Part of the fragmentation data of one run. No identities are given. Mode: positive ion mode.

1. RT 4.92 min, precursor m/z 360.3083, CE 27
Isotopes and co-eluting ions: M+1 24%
106.086 74
147.015 57
168.842 51
262.795 49
342.362 100

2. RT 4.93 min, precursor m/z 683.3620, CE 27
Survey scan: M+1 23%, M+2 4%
146.981 7
328.832 8
342.150 5
342.308 6
406.224 6
488.280 18
488.317 5
525.175 8
526.180 18
547.353 8
581.239 26
582.243 100
638.304 77
680.405 5

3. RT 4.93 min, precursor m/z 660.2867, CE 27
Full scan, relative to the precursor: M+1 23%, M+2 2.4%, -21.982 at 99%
173.497 2
660.286 100

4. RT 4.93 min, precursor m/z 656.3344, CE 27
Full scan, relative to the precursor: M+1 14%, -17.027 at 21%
259.167 5
260.171 4
526.180 9
527.183 19
582.243 22
583.245 100
639.307 64

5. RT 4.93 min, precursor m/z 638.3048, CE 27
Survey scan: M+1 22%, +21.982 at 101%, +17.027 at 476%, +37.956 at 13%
337.022 6
338.024 3
393.084 7
394.087 6
469.115 4
470.117 4
525.177 14
526.180 41
581.239 14
582.242 100
638.304 17

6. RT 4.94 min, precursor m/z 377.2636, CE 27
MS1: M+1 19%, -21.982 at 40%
78.999 4
89.059 8
133.085 5
232.941 4
246.997 4
309.296 3
336.744 4
377.263 100

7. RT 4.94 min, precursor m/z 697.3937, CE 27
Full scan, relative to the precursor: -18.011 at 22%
76.969 2
82.040 2
112.923 2
234.903 2
288.920 5
294.214 2
383.422 2
405.902 3
405.935 3
481.801 2
525.177 5
581.239 23
637.301 8
697.391 100

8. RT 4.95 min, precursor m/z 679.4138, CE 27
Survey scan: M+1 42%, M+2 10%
679.277 1
679.304 1
679.414 100
679.551 1

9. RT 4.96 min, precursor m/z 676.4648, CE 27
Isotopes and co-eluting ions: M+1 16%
267.121 84
268.124 84
269.126 35
323.183 70
324.186 100
325.189 59
416.176 62
417.178 63
434.186 35
435.189 32
472.238 46
473.241 59
528.300 34
529.303 83

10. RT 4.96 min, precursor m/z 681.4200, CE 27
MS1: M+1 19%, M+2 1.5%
496.266 1
551.325 1
552.328 3
608.390 2
664.455 1
681.420 100

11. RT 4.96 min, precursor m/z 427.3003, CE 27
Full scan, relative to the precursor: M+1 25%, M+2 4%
324.324 3
427.300 100

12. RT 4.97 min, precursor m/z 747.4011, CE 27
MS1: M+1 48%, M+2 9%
75.489 3
679.414 100

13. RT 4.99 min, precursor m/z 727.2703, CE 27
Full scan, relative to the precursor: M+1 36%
90.976 4
659.283 100

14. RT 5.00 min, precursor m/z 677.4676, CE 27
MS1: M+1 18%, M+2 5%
267.121 67
268.124 100
269.126 75
323.183 52
324.187 100
325.189 89
326.191 43
417.178 72
418.180 47
435.189 39
473.241 46
474.244 60
529.302 47
530.306 97

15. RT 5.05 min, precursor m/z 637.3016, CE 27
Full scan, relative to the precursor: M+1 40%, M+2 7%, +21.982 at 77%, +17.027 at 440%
337.021 8
393.084 11
469.114 7
525.177 50
581.239 100
637.301 14

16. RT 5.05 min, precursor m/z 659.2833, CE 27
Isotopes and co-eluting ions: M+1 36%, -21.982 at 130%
89.059 1
133.085 1
659.283 100

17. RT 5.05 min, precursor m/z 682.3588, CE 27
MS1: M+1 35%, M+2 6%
146.980 13
184.072 20
341.303 9
406.501 5
482.795 5
487.276 36
497.269 5
525.177 18
546.350 26
553.333 7
581.239 100
609.393 14
637.301 73
653.526 5

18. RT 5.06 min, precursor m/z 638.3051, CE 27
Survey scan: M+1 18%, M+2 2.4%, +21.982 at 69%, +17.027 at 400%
337.022 4
338.025 2
393.084 7
394.087 5
469.114 3
470.117 6
525.177 14
526.180 39
581.239 15
582.242 100
638.303 16

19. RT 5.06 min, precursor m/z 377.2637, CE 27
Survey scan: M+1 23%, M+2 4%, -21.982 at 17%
89.059 5
184.810 3
207.770 3
230.219 3
240.890 3
377.263 100

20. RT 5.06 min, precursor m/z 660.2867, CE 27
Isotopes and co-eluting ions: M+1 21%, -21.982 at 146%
85.881 1
89.059 1
127.063 1
184.072 1
217.813 1
273.178 1
660.286 100

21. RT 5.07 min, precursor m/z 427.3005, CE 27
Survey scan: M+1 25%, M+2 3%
324.324 1
427.300 100

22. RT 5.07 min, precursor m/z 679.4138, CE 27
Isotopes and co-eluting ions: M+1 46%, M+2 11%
679.277 1
679.304 1
679.414 100
679.523 1
679.550 1

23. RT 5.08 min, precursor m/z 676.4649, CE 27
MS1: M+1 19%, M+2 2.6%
184.072 70
267.121 79
268.124 84
269.126 34
323.183 66
324.186 100
325.189 59
416.175 58
417.178 58
434.186 35
472.237 38
473.241 56
528.300 37
529.303 76

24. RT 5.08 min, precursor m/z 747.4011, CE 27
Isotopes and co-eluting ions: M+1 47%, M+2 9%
89.059 2
679.413 100

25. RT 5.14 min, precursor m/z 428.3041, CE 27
85.028 100
144.101 4
267.266 5
369.297 19
428.304 43

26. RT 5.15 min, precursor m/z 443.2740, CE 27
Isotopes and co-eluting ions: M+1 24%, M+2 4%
118.143 13
185.017 11
225.777 12
250.746 12
284.174 15
354.370 16
365.387 100
375.273 15
425.443 14
443.273 41

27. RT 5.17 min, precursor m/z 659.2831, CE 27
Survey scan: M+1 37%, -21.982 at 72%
89.059 4
90.062 1
104.908 1
123.071 1
133.085 2
134.088 1
177.111 1
234.224 1
254.258 1
330.745 1
419.501 1
659.283 100

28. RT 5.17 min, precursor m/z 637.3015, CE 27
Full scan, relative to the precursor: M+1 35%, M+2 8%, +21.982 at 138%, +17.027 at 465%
337.021 7
393.083 12
469.115 8
525.176 56
581.239 100
637.300 12

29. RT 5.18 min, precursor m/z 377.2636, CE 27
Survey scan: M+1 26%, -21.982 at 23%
77.878 7
89.059 11
96.950 7
111.130 6
112.069 6
150.043 7
176.212 8
357.734 7
377.263 100

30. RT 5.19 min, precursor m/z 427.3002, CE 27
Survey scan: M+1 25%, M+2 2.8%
324.324 1
427.300 100

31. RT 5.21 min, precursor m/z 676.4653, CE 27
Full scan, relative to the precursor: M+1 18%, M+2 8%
184.072 100
267.121 18
268.125 19
269.127 7
323.183 15
324.186 19
325.189 14
416.175 11
417.179 13
434.187 7
472.238 8
473.243 10
528.302 8
529.303 15

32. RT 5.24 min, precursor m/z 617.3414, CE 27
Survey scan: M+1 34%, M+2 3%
92.957 4
129.062 4
383.274 4
409.758 4
447.850 4
479.139 5
617.340 100

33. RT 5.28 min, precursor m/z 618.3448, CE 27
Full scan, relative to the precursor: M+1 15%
76.937 22
90.980 19
117.085 19
140.115 19
148.826 18
148.837 28
148.847 40
148.857 23
148.868 24
267.836 21
288.919 32
312.046 21
492.424 20
618.343 100

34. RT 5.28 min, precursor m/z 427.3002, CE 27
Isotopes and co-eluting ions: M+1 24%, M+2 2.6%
324.324 2
427.300 100

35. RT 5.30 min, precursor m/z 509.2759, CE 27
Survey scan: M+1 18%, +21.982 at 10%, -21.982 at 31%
145.981 1
167.945 1
249.755 1
259.215 1
368.321 7
406.169 1
406.202 1
453.212 4
454.111 1
500.050 1
509.275 100

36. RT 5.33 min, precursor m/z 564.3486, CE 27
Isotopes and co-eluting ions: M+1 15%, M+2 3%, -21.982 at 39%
133.085 1
434.287 2
546.339 2
564.348 100

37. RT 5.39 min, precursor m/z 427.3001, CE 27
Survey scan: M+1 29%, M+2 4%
85.028 1
173.500 2
324.323 2
427.300 100

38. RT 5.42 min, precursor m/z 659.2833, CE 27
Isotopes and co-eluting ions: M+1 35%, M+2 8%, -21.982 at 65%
89.059 9
133.085 10
134.088 2
163.802 3
177.111 3
250.752 2
328.832 18
357.009 2
407.394 3
601.364 5
659.283 100

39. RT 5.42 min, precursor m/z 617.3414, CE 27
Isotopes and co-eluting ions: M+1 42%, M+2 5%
121.892 19
138.845 22
164.057 19
190.862 25
266.316 21
321.274 23
375.736 20
464.472 22
485.833 22
537.660 26
617.342 100

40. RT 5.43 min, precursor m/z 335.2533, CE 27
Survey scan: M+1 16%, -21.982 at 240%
76.047 4
84.080 7
85.076 4
145.110 4
148.818 5
148.827 4
148.839 9
148.850 8
148.860 6
306.049 5
306.313 6
335.253 100

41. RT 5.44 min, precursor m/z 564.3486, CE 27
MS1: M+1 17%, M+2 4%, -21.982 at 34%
133.085 1
433.282 1
434.286 2
546.337 2
564.348 100

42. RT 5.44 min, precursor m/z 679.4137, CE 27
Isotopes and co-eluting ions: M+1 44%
83.901 1
89.988 1
119.148 1
141.942 1
184.072 3
255.030 1
407.761 1
679.413 100

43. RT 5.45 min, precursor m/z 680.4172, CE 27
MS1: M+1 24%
91.908 2
179.142 2
184.072 2
262.705 2
277.215 2
439.202 3
459.975 2
495.262 35
499.540 2
551.325 54
607.387 43
627.456 2
663.447 15
680.417 100

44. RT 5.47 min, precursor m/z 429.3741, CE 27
85.028 28
86.031 5
88.075 3
102.091 3
200.200 100
201.203 83
218.210 4
219.214 3
227.199 2
229.234 2
255.230 63
256.234 96
370.301 5
429.375 46

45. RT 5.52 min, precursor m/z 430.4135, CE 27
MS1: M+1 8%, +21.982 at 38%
85.028 4
86.031 2
90.976 5
158.963 7
200.200 23
201.203 30
202.206 11
219.213 1
226.951 3
255.230 10
256.233 24
257.236 21
311.292 2
430.413 100

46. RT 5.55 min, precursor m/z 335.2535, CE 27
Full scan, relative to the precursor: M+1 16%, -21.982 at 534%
84.080 21
100.072 17
112.897 17
127.130 19
152.824 19
276.028 18
302.354 20
335.253 100

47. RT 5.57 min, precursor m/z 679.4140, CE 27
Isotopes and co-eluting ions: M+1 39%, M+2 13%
94.059 2
130.049 2
144.021 2
147.076 4
174.083 2
184.072 7
185.076 2
223.000 2
259.204 2
295.345 2
377.807 2
429.367 2
448.399 2
679.414 100

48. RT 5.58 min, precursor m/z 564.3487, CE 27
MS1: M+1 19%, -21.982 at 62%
89.059 2
126.846 1
133.085 2
189.074 1
206.192 1
407.954 2
445.122 2
493.355 1
564.349 100

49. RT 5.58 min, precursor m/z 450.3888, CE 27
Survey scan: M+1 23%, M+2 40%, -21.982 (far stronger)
81.069 3
95.085 2
109.101 2
200.200 100
450.389 85

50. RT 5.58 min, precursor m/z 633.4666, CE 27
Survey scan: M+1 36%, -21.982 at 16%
148.835 4
148.846 5
148.857 3
278.098 2
312.061 2
335.217 3
337.233 8
352.785 2
364.196 3
390.333 3
425.454 3
515.356 2
633.466 100

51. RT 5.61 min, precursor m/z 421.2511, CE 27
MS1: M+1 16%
75.922 2
80.947 6
90.976 50
137.018 2
158.963 7
216.921 4
226.950 2
293.099 2
301.209 5
353.264 100
375.248 3
409.411 2

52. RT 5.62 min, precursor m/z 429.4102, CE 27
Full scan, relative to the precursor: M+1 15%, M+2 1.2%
85.028 6
86.031 1
88.075 1
102.091 1
200.200 34
201.203 30
218.210 2
219.213 1
255.230 21
256.233 35
370.300 1
429.410 100

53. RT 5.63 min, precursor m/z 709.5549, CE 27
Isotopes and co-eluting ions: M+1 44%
353.264 100
379.279 87

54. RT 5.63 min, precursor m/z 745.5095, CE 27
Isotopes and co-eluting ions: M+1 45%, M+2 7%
184.071 4
295.192 33
298.106 4
313.203 99
331.214 19
336.218 4
369.228 61
387.239 28
397.225 4
415.234 100
415.476 4
607.457 10
625.469 20
670.925 4

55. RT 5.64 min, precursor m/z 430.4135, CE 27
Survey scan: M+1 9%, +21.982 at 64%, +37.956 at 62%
85.028 5
90.976 6
158.963 12
200.199 21
201.203 29
202.206 13
226.950 7
255.230 13
256.233 25
257.237 22
311.293 4
408.338 2
408.367 2
430.413 100

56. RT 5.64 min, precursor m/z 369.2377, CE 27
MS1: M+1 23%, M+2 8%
76.064 65
80.948 76
81.069 70
95.085 97
95.877 74
109.101 75
165.160 69
182.848 73
183.927 86
268.824 79
306.294 83
333.301 69
352.357 85
360.415 100

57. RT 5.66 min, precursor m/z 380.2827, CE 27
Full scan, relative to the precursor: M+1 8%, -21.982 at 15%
89.059 11
90.976 6
100.075 5
100.099 5
118.085 12
150.916 4
178.923 5
195.122 9
218.807 5
380.283 100

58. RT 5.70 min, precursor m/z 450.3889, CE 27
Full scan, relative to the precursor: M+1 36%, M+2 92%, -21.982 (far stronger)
100.966 3
107.085 3
121.849 3
148.826 3
148.838 4
148.848 4
148.860 4
159.846 3
173.131 3
175.146 3
200.200 100
214.001 3
396.971 3
450.388 85

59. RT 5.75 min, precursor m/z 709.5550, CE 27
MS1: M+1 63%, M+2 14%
353.264 100
379.252 4
379.279 89

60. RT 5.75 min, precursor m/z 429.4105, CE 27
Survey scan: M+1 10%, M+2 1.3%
85.028 10
86.031 2
88.075 1
102.091 1
200.200 36
201.203 27
218.210 1
219.214 1
255.230 22
256.233 32
338.340 2
359.025 1
370.302 1
429.410 100

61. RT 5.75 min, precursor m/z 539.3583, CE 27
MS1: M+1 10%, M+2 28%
104.106 3
184.072 23
185.075 5
449.327 5
459.320 3
460.324 4
461.327 25
477.331 6
478.333 14
479.337 100
539.357 22

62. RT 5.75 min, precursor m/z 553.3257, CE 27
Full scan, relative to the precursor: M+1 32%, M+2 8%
77.879 21
90.976 27
100.926 20
164.919 59
184.072 26
191.017 24
253.189 26
274.212 24
485.321 40
518.017 26
553.327 100

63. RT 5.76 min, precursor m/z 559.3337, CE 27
104.992 5
459.320 2
477.331 31
481.301 11
499.313 100
559.333 3

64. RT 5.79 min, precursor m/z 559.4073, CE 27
104.992 6
477.331 29
481.301 10
499.313 100

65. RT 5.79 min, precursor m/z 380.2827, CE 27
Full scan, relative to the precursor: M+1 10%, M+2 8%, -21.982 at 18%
81.069 14
89.059 42
133.085 19
137.103 13
220.759 15
338.342 14
380.283 100

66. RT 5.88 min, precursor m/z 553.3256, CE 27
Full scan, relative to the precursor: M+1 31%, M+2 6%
142.023 45
160.042 48
164.919 100
223.243 40
349.865 48
406.724 46
493.361 99
500.434 46
509.275 68
541.382 44
553.331 77

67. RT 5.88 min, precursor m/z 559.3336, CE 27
104.992 5
144.015 2
406.893 2
459.322 3
477.330 34
481.302 12
499.312 100
559.334 4

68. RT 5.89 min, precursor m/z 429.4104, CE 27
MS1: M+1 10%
85.028 16
86.031 3
148.835 2
148.846 2
148.856 1
148.867 2
200.200 35
201.203 29
218.210 2
255.230 22
256.233 36
359.026 2
370.301 4
429.410 100

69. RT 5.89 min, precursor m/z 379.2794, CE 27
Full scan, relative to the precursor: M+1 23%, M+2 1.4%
95.085 2
107.085 1
109.100 3
121.100 1
123.116 3
147.116 1
149.131 1
161.131 2
163.147 2
175.147 2
177.163 1
229.193 2
337.203 2
379.279 100

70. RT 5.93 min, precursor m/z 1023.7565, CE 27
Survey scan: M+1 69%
463.313 3
463.352 100
523.372 85

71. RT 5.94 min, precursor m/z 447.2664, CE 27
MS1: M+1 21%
90.976 28
91.057 2
327.225 3
361.023 6
379.279 100

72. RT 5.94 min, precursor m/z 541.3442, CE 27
89.059 75
90.063 26
133.085 100
134.089 22
142.938 22
149.074 68
177.111 25
317.246 21
325.211 23
328.203 33
334.272 90
411.302 83
523.352 83
541.344 69

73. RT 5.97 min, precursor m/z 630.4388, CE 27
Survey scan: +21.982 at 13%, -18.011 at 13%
89.059 3
129.102 6
133.085 3
317.206 4
318.209 4
333.201 2
334.205 2
335.217 9
336.220 8
406.971 2
449.240 2
510.291 2
530.351 1
630.438 100

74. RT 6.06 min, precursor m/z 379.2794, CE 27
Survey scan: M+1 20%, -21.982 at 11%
95.085 4
107.085 2
109.101 3
121.100 3
123.116 5
133.100 4
149.132 2
159.116 2
163.147 3
175.147 3
229.193 2
231.209 2
243.209 2
379.279 100

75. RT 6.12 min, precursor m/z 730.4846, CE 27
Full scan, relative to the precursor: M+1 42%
83.049 3
184.072 5
219.173 4
323.125 3
323.147 100
379.209 66
415.172 25
435.271 5
471.198 48
471.235 14
489.208 17
527.260 26
527.298 11
583.322 23

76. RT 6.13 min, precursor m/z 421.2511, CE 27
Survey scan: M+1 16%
80.947 7
90.976 48
158.963 6
216.921 8
234.116 3
301.209 5
353.238 3
353.264 100
353.289 3
375.246 2
375.997 2

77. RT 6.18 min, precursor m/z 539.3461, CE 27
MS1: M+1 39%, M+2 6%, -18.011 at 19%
85.863 6
104.106 67
105.110 10
156.112 8
166.798 6
184.072 100
185.076 24
283.261 9
284.265 19
329.289 7
461.330 13
479.338 44
521.376 19
539.345 64

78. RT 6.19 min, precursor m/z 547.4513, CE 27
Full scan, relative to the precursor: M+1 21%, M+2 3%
81.069 41
93.070 42
95.085 64
104.106 70
107.085 88
109.100 65
119.085 72
121.100 58
135.116 61
147.116 55
159.116 54
184.871 40
384.894 40
488.280 100

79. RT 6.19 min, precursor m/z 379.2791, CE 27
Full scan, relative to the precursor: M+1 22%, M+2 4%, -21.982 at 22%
81.069 6
107.085 5
133.100 6
280.849 5
379.279 100

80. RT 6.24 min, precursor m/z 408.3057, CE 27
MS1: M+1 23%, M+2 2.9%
81.018 58
89.059 10
94.026 27
133.085 11
150.088 17
164.104 21
178.119 17
192.135 14
195.122 15
206.150 20
221.173 21
248.160 12
250.176 100
266.171 31

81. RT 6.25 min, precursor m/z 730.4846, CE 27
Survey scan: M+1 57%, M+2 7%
169.143 5
184.072 12
323.146 100
323.167 7
379.209 70
407.800 7
415.173 31
471.199 41
471.234 17
489.208 11
527.260 29
527.297 8
561.847 5
583.323 17

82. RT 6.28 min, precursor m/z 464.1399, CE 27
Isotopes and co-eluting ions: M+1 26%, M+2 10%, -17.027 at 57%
91.057 12
149.044 10
151.040 5
167.054 9
169.051 3
225.041 3
326.981 3
341.016 3
343.013 16
359.026 16
360.026 18
361.023 100
431.084 20
447.117 3

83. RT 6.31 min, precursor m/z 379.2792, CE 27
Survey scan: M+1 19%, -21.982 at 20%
89.059 15
105.878 7
133.085 10
180.836 8
188.896 9
206.174 8
345.081 9
379.279 100

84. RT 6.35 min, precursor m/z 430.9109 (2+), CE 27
90.976 31
97.956 2
103.324 2
142.346 2
158.963 77
173.500 15
226.950 100
267.817 2
339.343 7
406.049 2
406.130 2
406.161 2
406.193 2

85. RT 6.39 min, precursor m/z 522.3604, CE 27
104.106 3
184.072 31
461.336 7
462.339 100
522.360 25

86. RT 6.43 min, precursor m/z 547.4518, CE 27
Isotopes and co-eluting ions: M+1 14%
81.069 100
112.108 47
121.100 89
123.116 82
159.116 50
163.147 49
168.799 48
170.944 45
216.921 51
254.104 48
389.187 48
406.881 64

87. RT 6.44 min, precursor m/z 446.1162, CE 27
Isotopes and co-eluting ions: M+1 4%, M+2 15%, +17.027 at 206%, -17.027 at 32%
89.059 6
91.057 25
149.044 18
150.043 5
166.910 4
167.054 17
168.054 5
225.041 8
325.984 6
341.015 8
342.017 19
359.026 33
360.026 100
406.650 3

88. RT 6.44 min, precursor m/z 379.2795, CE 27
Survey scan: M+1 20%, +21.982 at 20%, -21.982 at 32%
89.059 21
109.100 17
133.085 21
148.828 16
157.023 14
180.233 16
199.126 16
359.038 15
379.280 100

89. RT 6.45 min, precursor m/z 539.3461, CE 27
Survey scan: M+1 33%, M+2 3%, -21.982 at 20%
104.106 1
156.112 1
175.161 1
184.071 1
409.283 2
479.340 1
521.334 2
539.345 100

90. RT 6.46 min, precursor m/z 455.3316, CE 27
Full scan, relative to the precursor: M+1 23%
81.069 1
85.028 2
89.059 1
93.069 1
95.049 1
95.085 2
107.085 1
119.085 1
121.100 1
149.132 1
161.131 1
325.210 1
328.833 1
455.331 100

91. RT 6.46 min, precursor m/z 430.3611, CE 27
90.976 60
114.850 7
120.080 76
158.963 88
166.085 100
180.137 7
215.930 7
226.950 49
253.827 8
263.218 8
307.864 7
322.316 14
339.343 30
360.028 8

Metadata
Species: Helicoverpa armigera
Mass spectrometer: Thermo Fusion Tribrid Orbitrap
Sample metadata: medium: artificial diet; time: mid response (12-24 h); method: positive mode; treatment: artificial diet (control); material: whole larvae; sample source: Mid
Data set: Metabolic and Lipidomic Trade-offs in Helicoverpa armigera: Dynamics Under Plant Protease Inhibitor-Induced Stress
